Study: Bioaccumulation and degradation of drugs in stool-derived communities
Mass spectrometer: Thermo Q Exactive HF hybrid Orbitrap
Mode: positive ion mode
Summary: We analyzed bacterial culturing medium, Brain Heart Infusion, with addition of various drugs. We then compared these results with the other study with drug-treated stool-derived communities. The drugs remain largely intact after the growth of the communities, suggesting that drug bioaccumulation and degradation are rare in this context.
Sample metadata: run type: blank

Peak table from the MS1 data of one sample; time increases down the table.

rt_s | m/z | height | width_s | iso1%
175 | 189.160 | 6.7e4 | 2 | -
175 | 169.977 | 6.0e4 | 21 | -
175 | 340.850 | 5.7e4 | 4 | -
175 | 236.939 | 5.6e4 | 7 | -
175 | 240.925 | 5.1e4 | 5 | -
175 | 122.060 | 4.5e4 | 7 | -
175 | 354.932 | 3.9e4 | 3 | -
175 | 277.934 | 3.8e4 | 5 | -
175 | 275.960 | 3.8e4 | 3 | -
175 | 272.862 | 3.7e4 | 3 | -
175 | 163.172 | 3.5e4 | 3 | -
175 | 308.207 | 3.3e4 | 4 | -
175 | 241.180 | 3.2e4 | 5 | -
175 | 190.979 | 3.1e4 | 5 | -
175 | 124.076 | 3.1e4 | 3 | -
175 | 254.949 | 3.0e4 | 3 | -
175 | 232.918 | 2.9e4 | 4 | -
175 | 278.850 | 2.7e4 | 3 | -
175 | 206.067 | 2.5e4 | 3 | -
175 | 288.878 | 6.5e4 | 5 | -
175 | 287.889 | 6.4e4 | 7 | -
175 | 174.113 | 5.0e4 | 8 | -
175 | 73.065 | 4.4e4 | 8 | -
175 | 133.101 | 4.3e4 | 3 | -
175 | 294.866 | 3.5e4 | 4 | -
175 | 215.164 | 3.1e4 | 5 | -
176 | 164.079 | 5.2e4 | 13 | -
176 | 227.926 | 4.3e4 | 4 | -
176 | 213.214 | 4.2e4 | 6 | -
176 | 229.144 | 3.7e4 | 3 | -
176 | 156.102 | 3.6e4 | 4 | -
176 | 759.222 | 3.1e4 | 2 | -
176 | 206.139 | 2.5e4 | 6 | -
176 | 238.907 | 6.5e4 | 6 | -
176 | 200.996 | 5.6e4 | 7 | -
176 | 211.941 | 5.0e4 | 5 | -
176 | 139.963 | 4.9e4 | 16 | -
176 | 238.952 | 3.3e4 | 4 | -
176 | 125.060 | 3.3e4 | 4 | -
177 | 214.070 | 8.5e4 | 4 | -
177 | 151.035 | 5.7e4 | 8 | -
177 | 185.154 | 5.6e4 | 14 | -
177 | 109.065 | 2.9e4 | 3 | -
177 | 226.127 | 2.7e5 | 2 | -
177 | 302.122 | 2.6e5 | 2 | -
177 | 282.088 | 2.4e5 | 2 | -
177 | 304.070 | 2.0e5 | 2 | -
177 | 220.170 | 6.0e4 | 6 | -
177 | 157.122 | 3.5e4 | 5 | -
177 | 385.300 | 2.2e5 | 2 | -
177 | 203.139 | 1.7e5 | 2 | -
177 | 324.104 | 1.6e5 | 2 | -
177 | 284.088 | 1.4e5 | 3 | -
177 | 60.058 | 7.8e4 | 6 | -
177 | 178.059 | 6.0e4 | 3 | -
177 | 196.220 | 5.9e4 | 19 | -
178 | 363.319 | 4.8e5 | 1 | -
178 | 137.142 | 4.6e5 | 2 | -
178 | 165.136 | 3.9e5 | 2 | -
178 | 390.238 | 2.8e5 | 2 | -
178 | 175.119 | 2.0e5 | 3 | -
178 | 77.110 | 1.3e5 | 2 | -
178 | 181.476 | 1.3e5 | 2 | -
178 | 182.854 | 1.3e5 | 2 | -
178 | 392.238 | 1.2e5 | 2 | -
178 | 118.069 | 7.8e4 | 8 | -
178 | 309.319 | 4.5e5 | 2 | -
178 | 363.238 | 3.9e5 | 2 | -
178 | 277.070 | 2.5e5 | 3 | -
178 | 297.104 | 1.7e5 | 2 | -
178 | 307.059 | 1.6e5 | 3 | -
178 | 122.108 | 1.1e5 | 3 | -
178 | 147.113 | 1.0e5 | 2 | -
178 | 275.122 | 1.0e5 | 2 | -
178 | 196.119 | 9.6e4 | 3 | -
178 | 329.041 | 8.9e4 | 4 | -
178 | 197.167 | 7.4e4 | 7 | -
178 | 223.054 | 7.0e4 | 18 | -
178 | 245.059 | 6.8e4 | 2 | -
178 | 239.116 | 6.8e4 | 3 | -
178 | 343.154 | 5.7e4 | 19 | -
179 | 156.160 | 4.4e5 | 2 | -
179 | 137.130 | 4.0e5 | 2 | -
179 | 183.123 | 3.2e5 | 2 | -
179 | 367.234 | 1.4e5 | 2 | -
179 | 387.220 | 9.5e4 | 3 | -
179 | 176.139 | 7.5e4 | 3 | -
179 | 279.070 | 3.4e5 | 3 | -
179 | 309.060 | 2.5e5 | 2 | -
179 | 259.084 | 2.1e5 | 3 | -
179 | 139.135 | 2.0e5 | 2 | -
179 | 122.131 | 1.9e5 | 2 | -
179 | 281.066 | 1.4e5 | 2 | -
179 | 311.055 | 1.1e5 | 2 | -
179 | 398.039 | 8.6e4 | 3 | -
179 | 212.149 | 5.3e4 | 16 | -
179 | 140.996 | 2.9e5 | 4 | -
179 | 77.040 | 1.8e5 | 7 | -
179 | 214.030 | 1.3e5 | 3 | -
179 | 161.970 | 1.3e5 | 3 | -
179 | 188.979 | 9.6e4 | 4 | -
179 | 331.042 | 9.2e4 | 3 | -
179 | 196.155 | 5.9e4 | 3 | -
179 | 333.037 | 5.9e4 | 3 | -
179 | 334.911 | 5.5e4 | 3 | -
179 | 69.045 | 5.0e4 | 10 | -
179 | 125.972 | 4.4e4 | 3 | -
180 | 143.959 | 2.6e5 | 4 | -
180 | 141.983 | 2.2e5 | 4 | -
180 | 142.991 | 1.2e5 | 5 | -
180 | 214.070 | 8.8e4 | 2 | -
180 | 332.917 | 6.8e4 | 3 | -
180 | 240.903 | 6.3e4 | 3 | -
180 | 236.957 | 2.8e5 | 5 | -
180 | 226.012 | 1.2e5 | 5 | -
180 | 238.952 | 1.2e5 | 5 | -
180 | 145.955 | 1.1e5 | 5 | -
180 | 211.946 | 7.6e4 | 6 | -
180 | 228.008 | 6.2e4 | 3 | -
180 | 361.873 | 5.9e4 | 3 | -
180 | 219.157 | 5.6e4 | 5 | -
180 | 116.972 | 5.3e4 | 5 | -
180 | 162.981 | 4.9e4 | 3 | -
180 | 265.914 | 4.0e4 | 4 | -
180 | 126.092 | 3.7e4 | 6 | -
180 | 176.953 | 3.1e4 | 2 | -
181 | 238.907 | 1.4e5 | 4 | -
181 | 263.918 | 1.0e5 | 5 | -
181 | 201.976 | 9.3e4 | 4 | -
181 | 306.894 | 8.6e4 | 4 | -
181 | 174.957 | 6.4e4 | 3 | -
181 | 137.025 | 5.3e4 | 2 | -
181 | 211.062 | 4.8e4 | 4 | -
181 | 212.957 | 4.6e4 | 3 | -
181 | 235.137 | 3.8e4 | 3 | -
181 | 336.129 | 3.8e4 | 4 | -
181 | 203.971 | 3.4e4 | 2 | -
181 | 269.211 | 3.1e4 | 3 | -
181 | 214.070 | 1.2e5 | 5 | -
181 | 214.114 | 5.4e4 | 7 | -
181 | 256.154 | 5.0e4 | 16 | -
181 | 213.942 | 4.6e4 | 3 | -
181 | 131.070 | 4.5e4 | 5 | -
181 | 164.079 | 4.2e4 | 6 | -
181 | 293.907 | 3.9e4 | 3 | -
181 | 195.931 | 3.8e4 | 3 | -
181 | 121.101 | 3.8e4 | 5 | -
181 | 239.089 | 3.5e4 | 8 | -
182 | 163.142 | 6.4e4 | 5 | -
182 | 139.049 | 5.1e4 | 3 | -
182 | 357.877 | 4.5e4 | 5 | -
182 | 283.876 | 4.4e4 | 4 | -
182 | 99.044 | 4.2e4 | 4 | -
182 | 308.890 | 2.6e4 | 3 | -
182 | 164.930 | 1.5e5 | 4 | -
182 | 262.907 | 8.1e4 | 4 | -
182 | 236.998 | 4.9e4 | 4 | -
182 | 200.973 | 4.5e4 | 7 | -
182 | 236.907 | 4.3e4 | 4 | -
182 | 251.889 | 3.5e4 | 2 | -
182 | 226.951 | 3.5e4 | 3 | -
182 | 80.948 | 3.4e4 | 5 | -
182 | 348.071 | 3.1e4 | 4 | -
182 | 194.148 | 2.8e4 | 3 | -
182 | 142.948 | 4.7e5 | 5 | -
182 | 196.180 | 9.1e4 | 18 | -
182 | 288.879 | 4.5e4 | 2 | -
182 | 98.072 | 4.3e4 | 8 | -
182 | 241.216 | 3.9e4 | 6 | -
182 | 158.081 | 3.8e4 | 10 | -
182 | 271.227 | 3.6e4 | 5 | -
182 | 194.147 | 3.4e4 | 5 | -
182 | 224.149 | 3.1e4 | 3 | -
182 | 266.233 | 3.1e4 | 4 | -
182 | 272.863 | 3.0e4 | 3 | -
182 | 198.237 | 2.6e4 | 5 | -
183 | 181.988 | 1.8e5 | 7 | -
183 | 160.181 | 1.3e5 | 3 | -
183 | 107.967 | 7.6e4 | 5 | -
183 | 100.040 | 5.5e4 | 7 | -
183 | 130.050 | 5.2e4 | 16 | -
183 | 684.203 | 4.6e4 | 6 | -
183 | 196.156 | 4.4e4 | 3 | -
183 | 240.925 | 4.1e4 | 3 | -
183 | 354.932 | 3.9e4 | 5 | -
183 | 267.172 | 3.9e4 | 3 | -
183 | 155.070 | 3.7e4 | 5 | -
183 | 218.984 | 3.5e4 | 3 | -
183 | 154.123 | 3.3e4 | 4 | -
183 | 78.285 | 3.2e4 | 9 | -
183 | 185.984 | 7.8e4 | 15 | -
183 | 313.889 | 6.7e4 | 4 | -
183 | 125.107 | 4.8e4 | 5 | -
183 | 310.860 | 4.2e4 | 4 | -
183 | 129.066 | 3.7e4 | 6 | -
183 | 152.947 | 3.4e4 | 2 | -
183 | 206.139 | 3.3e4 | 2 | -
183 | 148.097 | 2.6e4 | 3 | -
184 | 140.962 | 8.5e4 | 6 | -
184 | 158.964 | 7.8e4 | 7 | -
